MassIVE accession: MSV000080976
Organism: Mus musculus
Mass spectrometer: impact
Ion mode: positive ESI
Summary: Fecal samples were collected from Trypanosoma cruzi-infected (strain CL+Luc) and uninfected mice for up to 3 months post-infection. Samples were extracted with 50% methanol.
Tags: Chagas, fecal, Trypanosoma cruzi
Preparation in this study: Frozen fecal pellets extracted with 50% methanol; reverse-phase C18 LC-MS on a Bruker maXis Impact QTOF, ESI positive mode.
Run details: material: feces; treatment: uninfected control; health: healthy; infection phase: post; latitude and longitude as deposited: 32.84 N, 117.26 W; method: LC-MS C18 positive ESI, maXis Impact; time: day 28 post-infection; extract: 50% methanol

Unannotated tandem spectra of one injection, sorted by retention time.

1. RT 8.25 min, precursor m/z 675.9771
59.0573   21 | 87.0497   36 | 99.0852   34 | 103.0457   17 | 115.0787   46 | 117.0961   100 | 131.0755   59 | 133.0938   28 | 137.1133   18 | 157.1089   17 | 157.1275   28 | 159.1411   26 | 175.1385   64 | 176.1393   19 | 186.1274   38 | 233.1797   29 | 313.2022   29 | 329.1953   17 | 389.2542   42 | 419.2258   32 | 447.2538   19 | 447.2878   19 | 463.2943   31 | 505.3368   21 | 521.3311   23 | 535.3058   17 | 579.3736   32 | 593.3548   22 | 615.7488   31 | 616.0804   25 | 637.3959   23 | 641.4214   100 | 641.9235   51 | 642.4064   19 | 651.4016   23 | 674.4273   91

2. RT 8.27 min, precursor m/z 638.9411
81.0372   11 | 99.0851   19 | 108.0912   11 | 115.0801   19 | 117.0588   38 | 117.0963   100 | 133.0913   15 | 157.1087   18 | 157.1254   15 | 175.1359   75 | 177.1203   11 | 186.1264   14 | 233.1760   26 | 313.2021   24 | 331.1761   22 | 331.2142   21 | 371.2461   15 | 389.2202   35 | 389.2517   27 | 447.2582   35 | 447.2955   35 | 505.3012   34 | 542.2603   14 | 563.3420   29 | 564.3461   11 | 581.2455   20 | 605.9035   14 | 612.4186   75 | 612.9155   46 | 613.4264   13 | 621.3827   29 | 635.4316   42 | 635.7333   22 | 635.9298   28 | 636.0770   21 | 637.4061   11

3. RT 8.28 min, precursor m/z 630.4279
81.0338   18 | 87.0502   30 | 99.0882   49 | 108.0919   19 | 117.0600   64 | 117.0963   100 | 133.0917   23 | 157.1258   48 | 175.1009   22 | 175.1371   89 | 186.1268   19 | 215.1635   18 | 233.1802   22 | 331.2111   25 | 389.2157   93 | 389.2535   35 | 447.2571   53 | 448.2899   27 | 503.2842   18 | 505.2974   61 | 563.3376   57 | 590.8834   19 | 621.3907   36 | 622.3848   23 | 626.8918   25 | 627.3908   52 | 627.4526   41 | 628.3854   18 | 628.7205   19 | 630.4309   23

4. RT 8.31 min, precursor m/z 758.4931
81.0356   1 | 87.0494   1 | 99.0861   2 | 103.0430   2 | 108.0902   1 | 115.0819   1 | 117.0965   9 | 133.0908   2 | 157.1086   2 | 157.1261   3 | 158.0778   2 | 175.1371   7 | 177.1172   2 | 186.1278   5 | 233.1805   4 | 255.1593   1 | 291.2181   1 | 313.2003   2 | 331.2132   1 | 333.1596   1 | 371.2436   2 | 389.2540   4 | 391.1982   3 | 447.2973   3 | 449.2398   2 | 505.3412   2 | 507.2814   2 | 565.3236   2 | 621.4156   1 | 623.3643   2 | 681.4070   2 | 682.4019   1 | 711.4564   1 | 739.4457   3 | 740.4505   2 | 758.4926   100

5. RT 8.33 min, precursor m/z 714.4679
81.0375   1 | 87.0498   1 | 99.0868   3 | 103.0451   2 | 108.0905   1 | 115.0794   1 | 117.0970   6 | 147.0694   1 | 157.1072   2 | 157.1272   2 | 172.0944   1 | 175.1379   5 | 176.1415   1 | 177.1183   1 | 186.1294   4 | 205.1101   1 | 233.1798   2 | 313.1986   2 | 331.2117   1 | 361.1848   2 | 371.2420   1 | 389.2542   2 | 419.2291   3 | 447.2950   3 | 477.2714   2 | 505.3349   2 | 535.3137   2 | 536.3093   1 | 563.3832   1 | 593.3525   2 | 651.3878   2 | 685.4622   1 | 685.9618   1 | 709.4370   2 | 710.4448   1 | 714.4669   100

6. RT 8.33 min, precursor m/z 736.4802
81.0365   1 | 87.0483   1 | 99.0864   2 | 103.0447   2 | 115.0812   2 | 117.0962   7 | 133.0916   1 | 157.1065   2 | 157.1288   2 | 175.1372   6 | 176.1399   1 | 186.1283   3 | 191.0988   1 | 215.1591   1 | 233.1798   3 | 313.2023   2 | 331.2133   2 | 347.1713   2 | 371.2405   1 | 389.2550   3 | 405.2147   3 | 447.2919   2 | 463.2513   2 | 505.3313   2 | 521.2982   2 | 563.3826   2 | 579.3369   2 | 580.3331   1 | 637.3792   2 | 638.3790   1 | 695.4223   3 | 707.4750   1 | 707.9858   1 | 736.4803   100

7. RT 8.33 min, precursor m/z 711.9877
87.0499   26 | 99.0866   25 | 103.0447   36 | 108.0918   12 | 115.0817   14 | 117.0967   100 | 137.1132   15 | 147.0716   13 | 157.1091   23 | 166.1327   11 | 175.1376   80 | 186.1291   25 | 205.1129   15 | 215.1557   12 | 233.1796   28 | 263.1537   9 | 291.2219   14 | 313.2000   19 | 331.2113   22 | 361.1837   31 | 371.2418   12 | 389.2583   31 | 390.2615   11 | 419.2285   22 | 447.2912   22 | 477.2701   28 | 505.3356   18 | 506.3459   10 | 535.3072   20 | 593.3492   29 | 651.3923   28 | 685.4843   12 | 685.9711   12 | 708.4785   22 | 709.4411   36 | 710.4385   19

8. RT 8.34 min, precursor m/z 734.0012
81.0747   13 | 87.0518   20 | 99.0860   17 | 103.0445   31 | 108.0922   32 | 115.0811   23 | 117.0958   100 | 133.0914   14 | 157.1083   28 | 157.1267   50 | 163.1030   16 | 175.1379   84 | 186.1300   18 | 233.1782   29 | 313.2041   18 | 331.2171   20 | 347.1683   23 | 371.2393   18 | 389.2534   34 | 405.2142   26 | 447.3015   22 | 463.2530   27 | 505.3370   21 | 521.2985   15 | 522.3071   15 | 563.3754   13 | 579.3356   37 | 637.3889   21 | 638.3828   14 | 695.4191   40 | 707.4901   12 | 707.9745   15 | 730.0082   16 | 730.4935   100 | 730.9905   41 | 731.4907   21

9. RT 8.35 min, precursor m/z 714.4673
81.0375   1 | 87.0499   1 | 99.0861   2 | 103.0444   2 | 115.0806   1 | 117.0964   6 | 147.0680   1 | 157.1102   3 | 172.0956   1 | 175.1380   4 | 186.1283   3 | 205.1101   1 | 215.1492   1 | 233.1796   2 | 244.1727   1 | 255.1609   1 | 313.2000   1 | 331.2128   2 | 361.1885   2 | 371.2428   1 | 389.2580   2 | 419.2285   3 | 447.2968   2 | 448.3011   1 | 477.2690   2 | 505.3354   2 | 535.3098   2 | 593.3504   2 | 594.3512   1 | 651.3904   3 | 652.3994   1 | 685.4548   1 | 685.9605   1 | 709.4307   2 | 710.4347   1 | 714.4656   100

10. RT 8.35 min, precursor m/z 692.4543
87.0493   1 | 99.0862   1 | 103.0452   2 | 108.0904   1 | 115.0807   1 | 117.0953   5 | 118.0989   1 | 137.1119   1 | 157.1064   1 | 157.1272   2 | 161.0849   1 | 175.1377   5 | 186.1295   2 | 233.1795   3 | 313.1991   1 | 331.2165   1 | 375.2006   2 | 389.2549   4 | 429.2822   1 | 433.2433   2 | 434.2433   1 | 447.2939   2 | 491.2820   3 | 505.3287   1 | 549.3234   3 | 550.3284   1 | 563.3787   1 | 607.3652   2 | 608.3722   1 | 663.4540   2 | 663.9557   1 | 665.4113   2 | 666.4179   1 | 688.7838   1 | 690.4540   1 | 692.4535   100

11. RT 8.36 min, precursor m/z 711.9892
99.0866   19 | 103.0453   35 | 115.0791   22 | 117.0966   85 | 147.0691   19 | 157.1073   38 | 157.1271   27 | 175.1382   100 | 177.1186   22 | 186.1290   36 | 205.1107   15 | 233.1786   44 | 255.1649   14 | 291.2165   14 | 313.2022   28 | 331.2104   34 | 361.1903   24 | 371.2438   16 | 389.2543   48 | 419.2234   40 | 447.2928   33 | 448.3017   25 | 477.2647   44 | 505.3350   36 | 535.3110   29 | 563.3853   14 | 593.3536   52 | 651.3947   50 | 685.4670   23 | 685.9736   19 | 708.4782   85 | 708.7894   26 | 708.9855   32 | 709.1346   21 | 709.4396   40 | 710.4387   22

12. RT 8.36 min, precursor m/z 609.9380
87.0499   10 | 99.0864   26 | 115.0797   20 | 117.0970   100 | 131.0739   17 | 157.1272   34 | 175.1384   55 | 176.1405   12 | 186.1283   32 | 215.1497   13 | 233.1800   37 | 255.1578   11 | 291.2227   12 | 313.1999   36 | 331.2078   25 | 371.2419   25 | 389.2545   75 | 390.2585   15 | 429.2821   19 | 447.2939   87 | 448.2997   28 | 503.3231   12 | 505.3393   72 | 506.3314   22 | 563.3795   39 | 564.3778   14 | 606.3876   36 | 606.7190   24 | 607.0530   14

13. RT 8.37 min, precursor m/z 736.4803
81.0363   2 | 87.0494   2 | 99.0865   2 | 103.0451   3 | 115.0812   3 | 117.0967   12 | 131.0745   4 | 133.0902   2 | 157.1080   2 | 157.1261   4 | 175.1382   8 | 186.1285   5 | 233.1777   4 | 255.1583   2 | 313.2009   3 | 331.2124   2 | 339.2929   2 | 347.1757   2 | 389.2547   4 | 405.2133   3 | 447.2958   4 | 448.2979   1 | 463.2550   2 | 505.3340   1 | 521.2943   2 | 563.3808   1 | 579.3389   3 | 637.3810   4 | 679.4565   2 | 695.4176   3 | 696.4268   2 | 707.4796   2 | 707.9732   1 | 725.4565   2 | 733.4521   1 | 736.4783   100

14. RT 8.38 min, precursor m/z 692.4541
59.0571   1 | 81.0370   1 | 99.0859   2 | 103.0450   3 | 115.0815   1 | 117.0968   7 | 157.1099   1 | 157.1271   1 | 161.0854   1 | 175.1379   4 | 177.1198   1 | 179.1040   1 | 186.1276   2 | 233.1767   1 | 255.1611   1 | 313.2022   2 | 331.2083   1 | 371.2396   1 | 375.2030   2 | 389.2549   3 | 429.2866   1 | 433.2435   3 | 434.2432   1 | 447.2932   2 | 491.2853   3 | 505.3326   2 | 549.3259   2 | 550.3268   1 | 563.3750   1 | 607.3673   3 | 663.4506   1 | 663.9442   1 | 664.4578   1 | 665.4047   2 | 666.4185   1 | 692.4536   100

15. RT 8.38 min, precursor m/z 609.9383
87.0500   8 | 95.0907   8 | 109.1055   8 | 115.0809   10 | 117.0954   39 | 123.1209   13 | 133.0902   8 | 135.1226   13 | 149.1384   9 | 157.1071   16 | 157.1250   11 | 163.1543   8 | 175.1385   45 | 177.1178   9 | 203.1826   14 | 205.1971   16 | 233.1780   10 | 243.2150   11 | 257.2318   10 | 285.2620   18 | 313.2021   21 | 331.2119   18 | 369.3548   100 | 370.3554   27 | 371.2466   11 | 389.2527   38 | 390.2553   14 | 447.2950   48 | 503.3101   8 | 505.3365   33 | 506.3509   11 | 561.3618   10 | 563.3752   25 | 583.3273   9 | 606.3905   12 | 606.7277   10

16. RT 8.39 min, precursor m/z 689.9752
87.0498   18 | 99.0874   25 | 103.0446   35 | 115.0809   27 | 117.0964   100 | 157.1109   26 | 157.1275   30 | 161.0865   21 | 175.1363   48 | 186.1302   19 | 233.1792   41 | 255.1606   15 | 313.2030   19 | 331.2185   16 | 357.1897   11 | 371.2436   20 | 375.2018   28 | 376.2101   11 | 389.2188   12 | 389.2536   41 | 433.2436   34 | 447.2945   24 | 491.2813   38 | 492.2863   13 | 505.3343   23 | 549.3238   37 | 563.3710   18 | 607.3688   26 | 663.4561   22 | 663.9523   11 | 665.4148   24 | 666.4077   15 | 686.4676   64 | 686.9753   24 | 687.4059   14 | 687.4834   13

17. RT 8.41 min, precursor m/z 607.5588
81.0771   7 | 109.1058   9 | 117.0976   19 | 121.1052   8 | 123.1225   7 | 135.1210   14 | 137.1379   8 | 147.1216   6 | 149.1357   16 | 151.1540   7 | 161.1367   8 | 163.1523   15 | 175.1396   18 | 177.1676   7 | 179.1823   9 | 189.1685   14 | 191.1846   8 | 203.1831   16 | 205.1999   10 | 217.1997   5 | 229.2010   7 | 233.1819   6 | 243.2139   12 | 257.2287   14 | 259.2447   5 | 285.2629   17 | 313.2040   9 | 331.2106   9 | 369.3551   100 | 370.3574   27 | 389.2563   12 | 403.2336   5 | 447.2967   14 | 505.3385   12 | 563.3860   8 | 606.0522   14

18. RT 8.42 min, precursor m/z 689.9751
87.0503   20 | 99.0858   22 | 103.0461   26 | 108.0898   17 | 115.0814   40 | 117.0958   66 | 133.0913   38 | 144.0814   17 | 157.1093   12 | 157.1269   27 | 161.0858   14 | 175.1379   55 | 233.1785   31 | 237.1422   12 | 313.1999   14 | 331.2144   13 | 371.2377   16 | 375.2000   21 | 389.2571   22 | 433.2495   36 | 447.3022   14 | 491.2855   29 | 505.3411   12 | 549.3329   18 | 563.3840   18 | 607.3624   17 | 630.0833   12 | 663.4511   29 | 663.9465   15 | 665.4082   20 | 666.4188   18 | 685.9628   28 | 686.4684   100 | 686.9683   63 | 687.4705   24

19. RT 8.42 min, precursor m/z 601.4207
87.0503   16 | 89.0676   20 | 99.0845   17 | 115.0791   17 | 117.0966   100 | 133.0911   25 | 157.1282   19 | 175.1376   63 | 177.1176   27 | 233.1779   17 | 255.1593   23 | 313.2017   52 | 331.2149   27 | 368.2068   18 | 371.2429   27 | 389.2548   90 | 390.2560   27 | 447.2963   65 | 448.3031   23 | 481.2632   29 | 484.3036   16 | 505.3369   67 | 506.3461   19 | 539.3127   28 | 563.3836   39 | 564.3806   17 | 571.3583   31 | 597.3472   27 | 599.3892   22 | 599.6899   20

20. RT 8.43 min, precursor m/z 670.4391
87.0500   1 | 99.0870   3 | 115.0826   1 | 117.0598   1 | 117.0967   6 | 118.0988   1 | 131.0760   1 | 133.0900   1 | 157.1090   2 | 157.1263   2 | 175.1374   3 | 186.1268   1 | 233.1437   1 | 233.1781   3 | 313.2033   2 | 331.1724   1 | 331.2106   2 | 371.2443   2 | 389.2199   2 | 389.2529   3 | 390.2236   1 | 447.2580   3 | 447.2955   2 | 448.2657   1 | 505.3055   2 | 545.3590   1 | 563.3455   3 | 564.3423   1 | 621.3877   3 | 622.3946   1 | 641.4351   3 | 641.9409   3 | 642.4410   1 | 667.4945   1 | 670.4398   100

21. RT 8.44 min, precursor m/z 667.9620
87.0522   16 | 99.0863   13 | 108.0911   15 | 115.0806   23 | 117.0596   34 | 117.0957   48 | 133.0902   10 | 157.1103   19 | 157.1279   24 | 175.1363   56 | 186.1272   14 | 233.1785   33 | 313.2040   20 | 331.1778   14 | 331.2108   13 | 371.2229   10 | 372.2486   10 | 389.2180   30 | 389.2515   29 | 447.2626   32 | 447.2892   28 | 505.3015   22 | 506.3049   12 | 563.3399   22 | 564.3700   9 | 621.3882   14 | 641.4385   27 | 641.9406   32 | 664.4600   13 | 664.7640   78 | 664.9551   11 | 665.1002   100 | 665.4354   63 | 665.7737   32 | 666.0945   11 | 666.4617   11

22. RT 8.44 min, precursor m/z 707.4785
81.0381   2 | 89.0648   2 | 103.0440   2 | 115.0806   2 | 117.0961   7 | 131.0755   5 | 157.1089   2 | 157.1279   3 | 175.1368   6 | 186.1264   3 | 233.1787   4 | 313.1999   2 | 331.2166   2 | 347.2073   2 | 389.2546   4 | 405.2453   2 | 447.2932   3 | 448.3026   2 | 461.2654   2 | 463.2856   3 | 477.2759   2 | 505.3372   3 | 521.3287   2 | 579.3734   3 | 621.4277   1 | 637.4084   3 | 649.7668   2 | 651.3940   2 | 670.4429   5 | 670.9432   4 | 695.4574   4 | 703.9457   4 | 704.4557   2 | 704.7784   2 | 705.4207   1 | 707.4781   100

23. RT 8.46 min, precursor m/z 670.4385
81.0380   1 | 87.0477   1 | 99.0860   1 | 115.0796   1 | 117.0591   2 | 117.0962   5 | 157.1094   1 | 157.1266   2 | 175.1005   2 | 175.1372   2 | 177.1167   1 | 186.1288   1 | 215.1489   1 | 233.1783   1 | 255.1592   1 | 313.1664   1 | 313.2003   2 | 331.2095   1 | 371.2111   1 | 371.2426   1 | 389.2200   3 | 389.2545   3 | 390.2205   1 | 390.2666   1 | 447.2627   3 | 448.2600   1 | 505.2984   3 | 505.3337   2 | 506.3286   1 | 563.3435   3 | 610.0703   1 | 621.3824   2 | 641.4372   3 | 641.9360   3 | 642.4417   1 | 670.4405   100

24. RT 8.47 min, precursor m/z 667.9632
81.0381   8 | 87.0506   10 | 99.0866   13 | 115.0818   8 | 117.0599   14 | 117.0964   53 | 157.1088   13 | 157.1279   13 | 175.1385   31 | 177.1180   8 | 186.1259   10 | 215.1486   6 | 233.1788   14 | 313.2030   8 | 331.1775   11 | 331.2146   7 | 389.2192   20 | 389.2514   22 | 447.2603   16 | 447.2964   14 | 505.3041   19 | 506.3034   7 | 563.3448   14 | 621.3848   15 | 641.4370   28 | 641.9416   15 | 664.4515   30 | 664.7643   100 | 664.9543   16 | 665.0984   98 | 665.4349   68 | 665.7659   37 | 666.0938   12 | 666.4139   7

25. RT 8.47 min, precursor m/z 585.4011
81.0376   17 | 115.0813   23 | 117.0965   100 | 133.0921   32 | 145.0892   18 | 157.1291   18 | 175.1382   37 | 177.1153   31 | 233.1766   19 | 313.1978   33 | 331.2141   22 | 346.2035   31 | 371.2422   20 | 375.2288   24 | 389.2517   51 | 390.2558   17 | 433.7568   21 | 437.2368   34 | 447.2969   67 | 462.2873   25 | 462.7864   19 | 491.3025   23 | 495.2806   24 | 505.3365   34 | 520.3311   23 | 553.3217   59 | 563.3827   22 | 582.3829   19 | 583.3975   33 | 585.4017   23

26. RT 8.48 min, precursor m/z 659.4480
87.0504   17 | 89.0662   18 | 99.0856   20 | 108.0936   20 | 115.0805   24 | 117.0592   55 | 117.0967   100 | 133.0898   49 | 137.1122   19 | 144.0817   21 | 157.1281   30 | 175.1005   34 | 175.1382   54 | 221.1416   14 | 233.1797   40 | 313.1678   13 | 313.2003   14 | 331.2072   18 | 371.2395   19 | 389.2169   42 | 429.2871   14 | 437.2428   18 | 447.2620   45 | 505.2954   36 | 505.3369   20 | 549.3580   29 | 563.3438   48 | 607.3851   15 | 621.3784   49 | 622.3899   19 | 623.4126   14 | 656.4145   52 | 656.9385   19 | 657.4396   32

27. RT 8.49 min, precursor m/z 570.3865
59.0539   16 | 87.0512   23 | 89.0660   21 | 115.0808   28 | 117.0955   95 | 133.0935   29 | 144.0822   18 | 157.1278   18 | 162.9123   22 | 175.1367   29 | 233.1789   39 | 313.2002   33 | 331.2114   36 | 371.2409   47 | 382.2310   26 | 389.2529   100 | 393.2146   39 | 411.2498   31 | 429.2817   25 | 440.2790   17 | 447.2982   58 | 448.3020   39 | 451.2538   24 | 469.2939   25 | 469.7913   27 | 505.3344   57 | 506.3430   21 | 509.3010   20 | 527.3340   51 | 567.3416   80 | 568.3460   23

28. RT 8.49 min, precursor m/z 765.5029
81.0365   2 | 87.0500   2 | 99.0869   3 | 103.0449   3 | 108.0914   1 | 115.0825   2 | 117.0959   7 | 133.0901   1 | 157.1103   4 | 157.1274   2 | 175.1377   6 | 177.1225   1 | 186.1294   4 | 215.1582   1 | 233.1788   4 | 234.1826   1 | 291.2224   1 | 313.2040   1 | 331.2099   2 | 347.1708   1 | 389.2503   2 | 390.2608   1 | 405.2128   3 | 447.2942   4 | 463.2592   3 | 505.3361   3 | 521.2957   3 | 563.3774   3 | 579.3374   3 | 637.3795   3 | 695.4175   3 | 753.4641   3 | 754.4664   2 | 762.4930   1 | 763.4877   1 | 765.5009   100

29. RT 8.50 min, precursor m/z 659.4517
81.0377   25 | 89.0662   28 | 99.0844   37 | 115.0809   39 | 117.0571   29 | 117.0965   100 | 133.0909   49 | 144.0820   23 | 157.1275   54 | 175.1005   29 | 175.1385   61 | 176.1429   21 | 233.1765   42 | 273.1356   21 | 313.1997   42 | 331.2070   35 | 332.1826   22 | 389.2196   44 | 389.2511   58 | 433.2806   36 | 447.2593   35 | 447.2971   43 | 448.2646   19 | 477.2914   24 | 491.3192   36 | 505.3046   31 | 505.3356   34 | 542.2557   20 | 563.3380   27 | 607.4026   30 | 621.3809   37 | 635.4138   34 | 656.4272   35 | 656.7342   27 | 656.9288   20 | 657.4609   27

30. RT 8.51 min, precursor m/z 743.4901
81.0374   1 | 87.0493   2 | 99.0875   2 | 103.0450   3 | 108.0916   1 | 115.0808   2 | 117.0964   6 | 157.1102   2 | 157.1247   3 | 175.1386   5 | 176.1413   1 | 186.1286   3 | 205.1089   1 | 215.1500   1 | 233.1777   3 | 244.1676   1 | 255.1570   1 | 291.2213   1 | 313.2029   2 | 331.2115   1 | 361.1877   2 | 371.2473   1 | 389.2531   5 | 419.2292   3 | 447.2961   3 | 477.2705   2 | 505.3345   2 | 535.3136   2 | 536.3097   1 | 563.3771   2 | 593.3484   3 | 621.4210   1 | 651.3941   3 | 709.4386   4 | 710.4381   1 | 743.4877   100

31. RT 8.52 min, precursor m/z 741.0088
87.0511   39 | 99.0844   31 | 103.0440   35 | 108.0923   29 | 115.0822   36 | 117.0963   100 | 137.1150   18 | 147.0692   17 | 157.1096   28 | 157.1289   28 | 175.1375   87 | 176.1398   16 | 186.1279   30 | 205.1091   16 | 215.1502   33 | 233.1776   57 | 234.1830   15 | 291.2186   29 | 313.2039   30 | 331.2098   19 | 361.1870   24 | 371.2414   17 | 389.2545   57 | 419.2278   34 | 447.2971   55 | 477.2727   36 | 505.3353   23 | 535.3150   31 | 563.3821   15 | 593.3549   30 | 621.4202   17 | 651.3912   29 | 652.4009   15 | 709.4336   42 | 737.4979   51 | 738.4854   15

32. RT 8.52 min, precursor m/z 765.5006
87.0488   1 | 99.0854   2 | 103.0446   3 | 108.0923   2 | 115.0804   1 | 117.0969   7 | 133.0916   2 | 157.1089   3 | 157.1265   3 | 175.1373   6 | 177.1199   1 | 186.1282   3 | 215.1492   2 | 233.1776   4 | 244.1667   2 | 255.1640   1 | 291.2219   2 | 313.2003   2 | 331.2097   2 | 347.1701   1 | 389.2549   4 | 390.2567   1 | 405.2097   2 | 447.2938   4 | 448.2903   1 | 463.2565   2 | 505.3330   3 | 521.2947   2 | 563.3824   2 | 579.3430   3 | 621.4126   1 | 637.3788   3 | 695.4164   3 | 753.4595   4 | 754.4620   1 | 765.5005   100

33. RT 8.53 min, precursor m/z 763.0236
87.0502   21 | 99.0854   40 | 103.0453   30 | 108.0914   35 | 115.0810   39 | 117.0960   94 | 157.1088   33 | 157.1263   32 | 163.1011   14 | 175.1378   68 | 186.1262   30 | 233.1782   53 | 244.1715   14 | 249.1393   14 | 313.2015   22 | 331.2147   15 | 389.2556   41 | 405.2145   26 | 447.2959   36 | 448.3000   17 | 463.2551   27 | 505.3393   29 | 521.2965   24 | 563.3784   13 | 579.3350   22 | 621.4149   13 | 637.3823   25 | 695.4221   29 | 736.5045   19 | 753.4634   23 | 754.4649   16 | 759.0095   32 | 759.5159   100 | 760.0165   52 | 760.5077   14 | 761.4933   14

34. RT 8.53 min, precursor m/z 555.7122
73.0538   7 | 117.0945   9 | 149.0487   6 | 167.0594   7 | 175.1377   9 | 207.0373   7 | 223.0676   89 | 224.0652   13 | 225.0499   49 | 227.0420   10 | 267.0045   12 | 281.0550   15 | 285.0160   52 | 286.0132   9 | 287.0103   7 | 297.0840   11 | 299.0651   93 | 300.0663   16 | 301.0621   11 | 313.2022   9 | 349.1877   9 | 355.0738   100 | 356.0719   32 | 357.0710   23 | 359.0297   7 | 359.0694   6 | 371.1048   12 | 372.1032   6 | 373.1006   8 | 389.2536   14 | 418.2526   6 | 447.2986   13 | 505.3449   6 | 553.2932   7 | 553.3525   19 | 553.8494   20

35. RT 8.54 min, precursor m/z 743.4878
87.0501   2 | 99.0868   2 | 103.0449   2 | 115.0801   2 | 117.0969   7 | 133.0906   1 | 157.1119   2 | 157.1265   3 | 172.0957   1 | 175.1380   4 | 186.1283   3 | 233.1784   3 | 313.1991   2 | 331.2104   1 | 361.1860   2 | 371.2438   1 | 389.2543   3 | 390.2561   1 | 419.2249   2 | 420.2377   1 | 447.2944   4 | 477.2732   2 | 505.3383   2 | 535.3113   3 | 536.3159   1 | 563.3773   2 | 564.3851   1 | 593.3565   3 | 621.4239   1 | 651.3984   3 | 652.4058   1 | 709.4343   3 | 710.4486   1 | 714.4880   1 | 714.9829   2 | 743.4879   100

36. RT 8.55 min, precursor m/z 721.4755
81.0376   1 | 87.0508   2 | 99.0876   1 | 103.0445   2 | 108.0914   1 | 115.0799   2 | 117.0956   6 | 157.1091   2 | 157.1254   2 | 175.1380   5 | 179.1024   1 | 186.1294   2 | 215.1477   1 | 233.1787   2 | 244.1720   1 | 255.1655   1 | 313.2025   2 | 331.2097   2 | 371.2442   2 | 375.2072   2 | 389.2553   3 | 433.2415   3 | 447.2939   3 | 487.3247   1 | 491.2854   3 | 505.3376   2 | 545.3705   1 | 549.3296   2 | 563.3795   1 | 607.3632   3 | 665.4100   2 | 666.4113   2 | 692.4676   1 | 718.1138   1 | 718.4559   2 | 721.4745   100

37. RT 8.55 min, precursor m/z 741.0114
81.0359   15 | 87.0498   19 | 99.0857   44 | 103.0440   43 | 115.0816   27 | 117.0967   100 | 131.0735   14 | 133.0916   16 | 147.0718   30 | 157.1091   38 | 157.1275   39 | 175.1378   67 | 186.1291   36 | 205.1110   17 | 215.1497   14 | 233.1800   47 | 313.2010   28 | 331.2143   25 | 361.1883   25 | 389.2545   54 | 419.2298   27 | 429.2849   15 | 447.2951   41 | 467.3126   14 | 477.2690   33 | 505.3303   25 | 535.3110   28 | 563.3753   24 | 593.3517   36 | 621.4127   14 | 651.3959   37 | 709.4316   42 | 710.4354   23 | 737.4988   78 | 737.9862   31 | 738.4967   19

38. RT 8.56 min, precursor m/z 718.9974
87.0504   22 | 99.0863   51 | 103.0449   46 | 108.0915   26 | 115.0803   24 | 117.0962   100 | 157.1096   38 | 157.1255   30 | 161.0867   32 | 175.1378   73 | 177.1194   18 | 179.1037   20 | 186.1289   29 | 233.1800   47 | 255.1598   33 | 313.2024   35 | 317.1607   16 | 331.2138   18 | 349.2646   15 | 371.2425   17 | 375.2068   29 | 389.2531   55 | 433.2451   47 | 447.3011   37 | 448.2966   19 | 487.3240   14 | 491.2823   33 | 505.3365   38 | 549.3243   65 | 563.3816   22 | 607.3700   25 | 665.4125   31 | 666.4158   25 | 692.4733   31 | 715.4929   35 | 715.9833   28

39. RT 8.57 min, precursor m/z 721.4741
87.0499   1 | 99.0863   2 | 103.0442   2 | 115.0807   1 | 117.0957   6 | 133.0919   2 | 157.1082   3 | 157.1257   3 | 161.0864   1 | 175.1360   4 | 179.1031   1 | 186.1310   2 | 233.1795   3 | 255.1596   1 | 291.2206   1 | 313.2031   2 | 331.2092   2 | 371.2425   1 | 375.2001   3 | 389.2520   3 | 429.2778   1 | 433.2412   2 | 447.2953   3 | 448.2957   1 | 491.2886   3 | 505.3433   2 | 549.3229   2 | 607.3669   3 | 621.4188   1 | 665.4130   3 | 666.4173   1 | 667.4171   1 | 692.4746   1 | 695.4515   1 | 718.4617   1 | 721.4744   100

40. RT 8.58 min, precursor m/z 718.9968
99.0845   49 | 103.0450   42 | 108.0910   13 | 115.0818   40 | 117.0959   100 | 133.0902   14 | 137.1109   17 | 157.1259   58 | 161.0865   17 | 175.1385   95 | 186.1287   38 | 219.1269   15 | 233.1791   46 | 291.2177   23 | 313.2003   25 | 331.2107   13 | 371.2430   20 | 375.2046   30 | 389.2531   45 | 433.2431   32 | 434.2455   14 | 447.2943   26 | 491.2832   31 | 505.3366   34 | 549.3250   36 | 550.3249   14 | 563.3824   22 | 607.3633   22 | 621.4205   15 | 665.4036   52 | 666.4147   26 | 692.4760   13 | 692.9679   20 | 715.4792   49 | 715.9860   21 | 717.4395   13
